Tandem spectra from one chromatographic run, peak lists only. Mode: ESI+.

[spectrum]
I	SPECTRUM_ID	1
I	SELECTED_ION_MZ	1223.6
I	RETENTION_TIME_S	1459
mz	int
1154.5	2.7
1165.4	4.5
1166.4	5.5
1167.6	2.8
1192.6	51.5
1193.4	100.0
1194.9	7.3
1195.8	11.8
1196.7	25.6
1197.6	11.1

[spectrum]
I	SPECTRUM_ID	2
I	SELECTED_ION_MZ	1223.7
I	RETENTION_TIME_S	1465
mz	int
1151.7	6.7
1159.6	3.1
1163.6	11.4
1191.6	100.0
1192.6	8.4
1195.5	33.0
1196.6	2.1
1223.6	31.9

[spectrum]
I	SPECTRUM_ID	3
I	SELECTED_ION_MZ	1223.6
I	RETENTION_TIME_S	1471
mz	int
1151.5	5.3
1159.5	4.0
1163.6	12.3
1179.6	3.2
1191.6	100.0
1195.6	27.8
1223.6	38.7

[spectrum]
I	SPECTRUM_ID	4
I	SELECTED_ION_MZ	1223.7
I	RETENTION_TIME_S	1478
mz	int
1151.5	6.9
1159.5	4.9
1163.7	11.1
1179.5	2.7
1191.6	100.0
1192.6	3.6
1195.6	29.4
1223.6	40.0

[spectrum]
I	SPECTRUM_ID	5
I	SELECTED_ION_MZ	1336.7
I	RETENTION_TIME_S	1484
mz	int
1137.7	2.0
1272.6	7.4
1276.7	6.1
1304.7	100.0
1305.7	24.2
1308.6	22.7
1309.7	5.0
1336.6	20.9

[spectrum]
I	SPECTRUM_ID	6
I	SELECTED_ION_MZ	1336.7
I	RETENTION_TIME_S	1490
mz	int
1272.6	5.6
1276.6	6.3
1277.7	2.3
1304.7	100.0
1305.7	30.8
1308.6	26.1
1309.7	5.1
1318.6	2.2
1336.7	18.2

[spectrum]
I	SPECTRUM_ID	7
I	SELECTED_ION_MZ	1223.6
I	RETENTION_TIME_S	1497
mz	int
1124.5	2.3
1136.8	2.4
1137.6	8.5
1151.5	3.0
1159.6	3.6
1163.6	15.0
1179.6	3.0
1191.6	100.0
1195.5	40.6
1223.6	47.9

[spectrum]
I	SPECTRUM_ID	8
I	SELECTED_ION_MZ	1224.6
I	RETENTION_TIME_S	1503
mz	int
1137.6	2.8
1138.7	5.5
1160.6	3.7
1163.7	4.2
1164.6	7.4
1191.7	55.2
1192.6	100.0
1195.7	15.1
1196.6	33.7
1224.6	59.9

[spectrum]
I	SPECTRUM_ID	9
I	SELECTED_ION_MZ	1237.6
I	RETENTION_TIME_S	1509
mz	int
1151.5	6.5
1165.6	2.7
1173.5	3.5
1177.6	16.0
1205.6	100.0
1209.5	29.4
1237.5	29.5

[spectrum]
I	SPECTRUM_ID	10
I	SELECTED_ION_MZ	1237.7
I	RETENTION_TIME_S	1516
mz	int
1119.6	2.1
1151.7	5.9
1165.5	2.5
1173.6	4.4
1177.6	14.6
1205.6	100.0
1209.5	39.3
1237.5	36.6

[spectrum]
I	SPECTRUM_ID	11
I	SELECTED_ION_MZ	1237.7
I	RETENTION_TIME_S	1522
mz	int
1150.6	2.3
1151.6	5.9
1165.6	2.8
1173.5	3.9
1177.6	11.7
1193.6	3.8
1205.5	100.0
1206.4	2.5
1209.5	27.8
1237.6	38.6

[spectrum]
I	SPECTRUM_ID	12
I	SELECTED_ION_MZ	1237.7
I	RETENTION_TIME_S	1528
mz	int
1151.6	10.3
1173.7	2.6
1177.6	12.6
1178.7	3.1
1193.6	2.1
1205.6	100.0
1206.6	16.5
1209.6	24.9
1210.6	5.6
1237.6	40.6

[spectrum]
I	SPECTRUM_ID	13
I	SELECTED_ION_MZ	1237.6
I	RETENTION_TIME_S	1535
mz	int
1151.6	9.3
1173.5	2.5
1177.6	17.0
1193.6	3.3
1205.6	100.0
1206.6	2.7
1209.6	29.5
1237.6	35.5

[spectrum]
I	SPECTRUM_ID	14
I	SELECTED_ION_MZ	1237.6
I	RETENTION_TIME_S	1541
mz	int
1151.6	7.8
1173.6	5.1
1177.5	13.8
1205.5	100.0
1209.5	30.3
1237.5	34.3

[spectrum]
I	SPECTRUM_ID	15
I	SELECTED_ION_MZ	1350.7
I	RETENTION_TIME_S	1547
mz	int
1286.7	6.8
1287.6	3.4
1290.7	4.8
1291.7	2.1
1318.8	100.0
1319.7	32.8
1322.7	20.6
1323.6	6.1
1350.7	19.8

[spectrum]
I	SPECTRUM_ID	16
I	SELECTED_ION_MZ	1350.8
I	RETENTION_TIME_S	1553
mz	int
1183.6	2.3
1286.8	7.3
1287.8	2.3
1290.7	4.1
1318.7	100.0
1319.7	43.6
1322.7	20.3
1323.7	9.1
1350.6	19.1

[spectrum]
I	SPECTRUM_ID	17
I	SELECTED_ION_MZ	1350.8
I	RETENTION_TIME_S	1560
mz	int
1068.7	2.0
1286.8	5.4
1287.7	4.6
1290.6	5.7
1291.7	4.6
1318.8	100.0
1319.7	42.1
1322.7	15.6
1323.6	11.5
1350.6	20.3

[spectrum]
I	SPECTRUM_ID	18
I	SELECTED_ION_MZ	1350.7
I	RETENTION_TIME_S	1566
mz	int
1286.9	9.4
1287.8	3.7
1290.8	6.9
1291.8	2.6
1318.8	100.0
1319.7	49.9
1322.7	20.0
1323.7	11.8
1350.6	15.6

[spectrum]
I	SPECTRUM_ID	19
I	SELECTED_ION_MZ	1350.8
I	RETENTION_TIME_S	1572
mz	int
1286.7	6.4
1290.7	4.3
1291.8	2.9
1318.1	2.7
1318.7	100.0
1319.7	43.2
1322.6	13.6
1323.6	8.5
1350.7	17.3

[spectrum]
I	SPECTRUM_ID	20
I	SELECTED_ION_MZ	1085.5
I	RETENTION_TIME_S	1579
mz	int
761.4	6.9
874.2	4.7
928.4	2.6
972.3	2.8
1011.5	5.6
1041.5	100.0
1055.5	19.3
1057.4	8.0
1067.4	19.5
1085.5	25.3

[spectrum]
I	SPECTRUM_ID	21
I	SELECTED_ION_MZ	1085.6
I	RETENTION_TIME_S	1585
mz	int
761.2	4.6
874.3	5.4
972.5	4.8
1011.5	5.5
1041.5	100.0
1055.5	17.2
1057.6	7.7
1067.4	19.9
1085.4	36.0

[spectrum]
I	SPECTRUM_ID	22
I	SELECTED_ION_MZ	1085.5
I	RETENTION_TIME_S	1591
mz	int
761.3	5.1
874.4	4.0
972.4	3.1
1011.5	5.9
1023.5	3.0
1041.5	100.0
1055.5	17.5
1057.5	7.1
1067.5	15.1
1085.5	26.3

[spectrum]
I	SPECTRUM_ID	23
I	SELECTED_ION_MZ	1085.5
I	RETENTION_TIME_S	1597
mz	int
761.4	4.5
874.4	2.6
972.4	4.9
1011.5	6.6
1023.5	2.2
1041.5	100.0
1055.4	13.1
1057.5	5.2
1067.5	16.6
1085.5	27.5

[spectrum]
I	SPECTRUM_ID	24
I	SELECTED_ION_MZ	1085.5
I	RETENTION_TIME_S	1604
mz	int
761.3	6.3
874.3	3.7
972.4	2.8
1011.5	3.3
1040.9	2.4
1041.5	100.0
1055.5	15.4
1057.4	6.3
1067.4	18.6
1085.4	29.3

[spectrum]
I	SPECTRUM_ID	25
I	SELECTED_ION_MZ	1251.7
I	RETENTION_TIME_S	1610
mz	int
1165.6	11.5
1187.5	4.3
1191.6	13.9
1207.6	2.3
1219.6	100.0
1220.6	4.6
1223.6	32.3
1251.5	51.6

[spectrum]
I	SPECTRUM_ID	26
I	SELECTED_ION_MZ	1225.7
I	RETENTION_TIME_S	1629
mz	int
1153.6	5.5
1161.7	4.6
1165.6	10.2
1181.6	2.9
1193.6	100.0
1197.6	29.8
1225.6	37.8

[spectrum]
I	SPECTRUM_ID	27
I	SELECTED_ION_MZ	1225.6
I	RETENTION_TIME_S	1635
mz	int
1153.6	7.7
1161.6	2.3
1165.7	12.5
1181.7	3.2
1193.6	100.0
1197.6	26.9
1225.6	44.6

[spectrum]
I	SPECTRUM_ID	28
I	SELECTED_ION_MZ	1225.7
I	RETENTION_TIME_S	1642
mz	int
1153.6	6.7
1161.7	2.1
1165.6	10.9
1181.6	5.1
1193.6	100.0
1197.6	28.4
1225.6	42.7

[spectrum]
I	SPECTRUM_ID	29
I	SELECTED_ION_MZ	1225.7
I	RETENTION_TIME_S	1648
mz	int
1153.7	10.6
1161.5	4.7
1165.7	12.4
1181.7	2.5
1193.6	100.0
1197.5	29.1
1225.6	69.7

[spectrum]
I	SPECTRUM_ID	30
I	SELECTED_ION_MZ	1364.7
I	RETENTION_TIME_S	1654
mz	int
1300.7	6.1
1301.7	2.6
1304.6	5.7
1305.8	2.7
1332.1	4.8
1332.7	100.0
1333.7	50.8
1336.6	20.8
1337.7	8.9
1364.6	22.7

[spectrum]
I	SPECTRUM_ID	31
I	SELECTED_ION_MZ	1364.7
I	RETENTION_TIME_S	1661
mz	int
1300.7	7.2
1301.8	2.9
1304.6	5.5
1305.5	2.7
1332.7	100.0
1333.7	46.8
1336.7	26.3
1337.6	7.6
1364.7	17.8

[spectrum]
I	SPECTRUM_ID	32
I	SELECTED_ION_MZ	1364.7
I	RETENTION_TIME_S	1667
mz	int
1183.7	2.2
1300.7	4.8
1301.7	3.5
1304.6	3.1
1305.7	3.2
1332.7	100.0
1333.7	39.3
1336.6	20.2
1337.7	9.0
1364.7	16.2

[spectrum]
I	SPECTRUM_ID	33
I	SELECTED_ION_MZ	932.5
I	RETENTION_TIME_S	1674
mz	int
731.3	4.6
732.3	2.1
817.3	3.5
818.4	4.1
846.3	11.4
847.3	6.9
873.4	2.8
904.3	6.0
905.4	4.6
932.4	100.0

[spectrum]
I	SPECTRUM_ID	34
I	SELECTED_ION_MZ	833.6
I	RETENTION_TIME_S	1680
mz	int
749.5	6.3
755.4	2.3
773.5	82.0
774.5	40.8
815.5	5.4
816.5	6.7
833.4	100.0

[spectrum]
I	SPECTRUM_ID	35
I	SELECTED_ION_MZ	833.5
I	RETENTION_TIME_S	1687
mz	int
749.5	4.3
773.5	89.6
774.5	33.3
815.5	10.3
816.4	6.3
833.4	100.0

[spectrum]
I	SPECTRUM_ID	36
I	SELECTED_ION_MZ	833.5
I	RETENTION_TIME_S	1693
mz	int
749.4	4.2
755.5	2.3
773.5	100.0
774.5	37.4
815.4	12.2
816.4	9.5
833.5	72.0

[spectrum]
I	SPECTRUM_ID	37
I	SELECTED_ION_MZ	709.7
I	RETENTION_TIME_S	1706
mz	int
483.2	64.4
605.3	79.7
606.3	26.8
647.3	35.3
649.4	93.6
650.4	33.7
659.2	36.5
677.3	81.9
678.2	24.6
709.4	100.0

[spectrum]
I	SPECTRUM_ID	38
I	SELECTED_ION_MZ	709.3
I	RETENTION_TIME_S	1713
mz	int
483.1	40.0
587.3	25.4
605.3	77.7
635.3	16.3
647.1	34.1
649.3	100.0
659.2	31.0
677.2	66.5
691.4	43.1
709.3	95.3

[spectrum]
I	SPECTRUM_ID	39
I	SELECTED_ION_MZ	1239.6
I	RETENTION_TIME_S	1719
mz	int
1153.6	5.9
1175.7	2.4
1179.6	8.7
1195.8	2.1
1207.5	100.0
1208.6	3.8
1211.5	30.9
1239.6	58.6

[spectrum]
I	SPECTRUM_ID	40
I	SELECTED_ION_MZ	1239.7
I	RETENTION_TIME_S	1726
mz	int
1153.5	7.4
1167.7	2.6
1175.6	3.7
1179.6	9.3
1195.7	4.0
1206.6	2.4
1207.6	100.0
1208.6	6.1
1211.6	26.0
1239.6	85.5

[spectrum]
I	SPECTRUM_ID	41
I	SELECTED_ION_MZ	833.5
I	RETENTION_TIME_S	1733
mz	int
749.4	4.4
773.5	62.3
774.5	16.9
815.3	6.1
816.4	4.9
833.4	100.0

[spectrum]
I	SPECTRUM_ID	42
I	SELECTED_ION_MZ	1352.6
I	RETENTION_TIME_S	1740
mz	int
1288.7	7.0
1292.7	3.7
1319.7	11.1
1320.7	100.0
1321.7	10.9
1323.8	2.7
1324.7	20.2
1325.7	3.3
1352.7	16.8

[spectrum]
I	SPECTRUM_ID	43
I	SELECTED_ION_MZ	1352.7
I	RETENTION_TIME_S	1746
mz	int
1288.7	5.6
1289.8	2.7
1292.7	5.5
1319.7	2.2
1320.7	100.0
1321.7	31.8
1324.7	16.3
1325.6	9.3
1352.7	18.2

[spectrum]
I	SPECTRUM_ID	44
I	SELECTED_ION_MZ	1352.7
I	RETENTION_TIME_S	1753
mz	int
1267.7	2.1
1288.8	4.3
1289.7	2.0
1292.6	4.2
1320.7	100.0
1321.8	38.0
1324.7	20.0
1325.7	7.8
1352.7	22.1

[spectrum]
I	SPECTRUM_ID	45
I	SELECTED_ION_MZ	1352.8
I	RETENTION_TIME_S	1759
mz	int
1288.7	6.0
1289.7	3.1
1292.8	4.4
1293.8	3.1
1320.7	100.0
1321.7	44.5
1324.7	15.5
1325.7	9.8
1352.7	28.0

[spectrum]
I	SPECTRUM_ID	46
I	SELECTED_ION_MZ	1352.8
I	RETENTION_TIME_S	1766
mz	int
1288.6	6.7
1289.7	2.7
1292.7	7.1
1293.8	3.0
1320.0	5.1
1320.7	100.0
1321.7	52.5
1324.7	19.0
1325.7	10.0
1352.7	38.0

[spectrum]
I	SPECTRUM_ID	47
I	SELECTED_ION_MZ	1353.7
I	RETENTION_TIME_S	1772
mz	int
1288.9	2.7
1292.7	2.9
1293.8	3.0
1320.7	63.9
1321.7	100.0
1322.7	18.6
1324.7	14.7
1325.7	17.2
1326.8	5.5
1353.7	50.5

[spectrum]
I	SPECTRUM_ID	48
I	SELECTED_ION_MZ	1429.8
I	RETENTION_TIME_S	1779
mz	int
673.3	3.7
717.3	4.0
735.4	3.8
957.5	4.9
1145.5	6.1
1189.6	3.7
1203.5	8.8
1367.6	28.2
1368.7	13.0
1429.6	100.0

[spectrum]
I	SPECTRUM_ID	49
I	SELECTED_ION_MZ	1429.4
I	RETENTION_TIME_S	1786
mz	int
673.3	5.7
717.3	7.3
735.3	10.2
957.3	9.3
1145.5	13.0
1189.6	10.4
1203.5	19.3
1367.6	83.9
1411.6	7.2
1429.6	100.0

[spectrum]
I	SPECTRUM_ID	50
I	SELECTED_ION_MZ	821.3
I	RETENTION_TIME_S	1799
mz	int
347.1	3.7
497.2	3.7
565.1	2.1
653.3	1.2
693.4	4.5
721.2	1.3
737.4	1.2
802.3	1.0
803.5	3.5
821.3	100.0

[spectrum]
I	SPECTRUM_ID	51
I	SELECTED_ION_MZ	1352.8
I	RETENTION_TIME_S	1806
mz	int
1182.5	3.5
1267.6	6.1
1288.7	3.3
1319.7	56.9
1320.7	100.0
1321.7	28.0
1323.6	7.6
1324.5	14.2
1325.8	4.6
1352.7	51.6

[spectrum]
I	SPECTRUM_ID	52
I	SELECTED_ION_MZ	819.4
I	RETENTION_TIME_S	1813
mz	int
345.0	2.5
497.1	5.1
537.6	1.5
563.2	2.5
679.4	1.9
695.3	1.6
733.3	14.2
754.4	1.3
801.4	2.1
819.3	100.0

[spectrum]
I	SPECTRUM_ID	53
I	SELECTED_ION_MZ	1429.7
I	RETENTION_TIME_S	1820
mz	int
673.3	5.3
735.4	7.6
957.4	9.6
1145.5	12.9
1189.5	7.8
1190.5	4.3
1367.7	40.6
1368.7	18.1
1411.5	7.0
1429.6	100.0

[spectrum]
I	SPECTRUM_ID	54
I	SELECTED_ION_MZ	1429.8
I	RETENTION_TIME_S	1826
mz	int
673.2	5.0
717.3	6.5
735.3	7.6
957.5	10.9
1145.5	15.0
1190.6	4.9
1367.6	37.7
1368.6	19.9
1411.6	6.9
1429.6	100.0

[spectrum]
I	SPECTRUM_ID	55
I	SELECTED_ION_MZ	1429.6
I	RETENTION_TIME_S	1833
mz	int
673.4	14.1
717.3	12.7
735.4	15.3
957.5	18.3
1145.5	21.4
1189.6	11.1
1367.6	74.7
1368.6	27.1
1411.6	7.7
1429.6	100.0

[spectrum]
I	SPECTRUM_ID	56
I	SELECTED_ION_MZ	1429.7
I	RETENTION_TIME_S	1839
mz	int
673.4	7.6
717.2	5.7
735.3	10.0
957.4	8.4
1145.5	13.6
1189.6	7.8
1367.6	54.2
1368.7	13.4
1411.6	8.1
1429.6	100.0

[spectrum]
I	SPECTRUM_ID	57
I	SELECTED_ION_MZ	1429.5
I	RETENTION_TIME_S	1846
mz	int
673.3	7.2
717.4	9.5
735.3	7.4
957.4	8.6
1145.5	18.2
1189.6	13.0
1207.5	6.4
1367.6	64.3
1411.6	8.5
1429.6	100.0

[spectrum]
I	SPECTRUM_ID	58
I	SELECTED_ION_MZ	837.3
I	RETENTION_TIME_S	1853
mz	int
363.1	3.8
497.2	3.8
537.7	1.5
581.3	3.3
639.4	0.7
699.0	0.7
801.4	0.7
807.6	0.6
819.5	0.7
837.4	100.0

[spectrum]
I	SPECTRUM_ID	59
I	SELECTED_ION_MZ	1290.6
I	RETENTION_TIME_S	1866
mz	int
803.3	1.0
804.5	1.5
825.3	1.0
1038.3	1.9
1102.5	1.0
1225.2	0.9
1226.8	2.1
1257.5	20.0
1258.6	36.3
1290.6	100.0

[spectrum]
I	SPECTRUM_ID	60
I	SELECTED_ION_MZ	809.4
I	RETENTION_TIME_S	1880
mz	int
369.0	0.6
432.1	0.9
497.3	3.1
553.2	12.5
554.3	2.5
646.9	1.1
647.6	1.2
776.3	0.8
791.3	1.6
809.4	100.0

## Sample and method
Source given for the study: six distinct collections of cyanobacteria
Mass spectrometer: LCQ Classic
Preparation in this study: Cyanobacterial extracts fractionated into nine fractions by polarity; LC-MS/MS on an LCQ Classic.
Run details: fraction: H
Data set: Molecular networking as a dereplication strategy-Figure 3
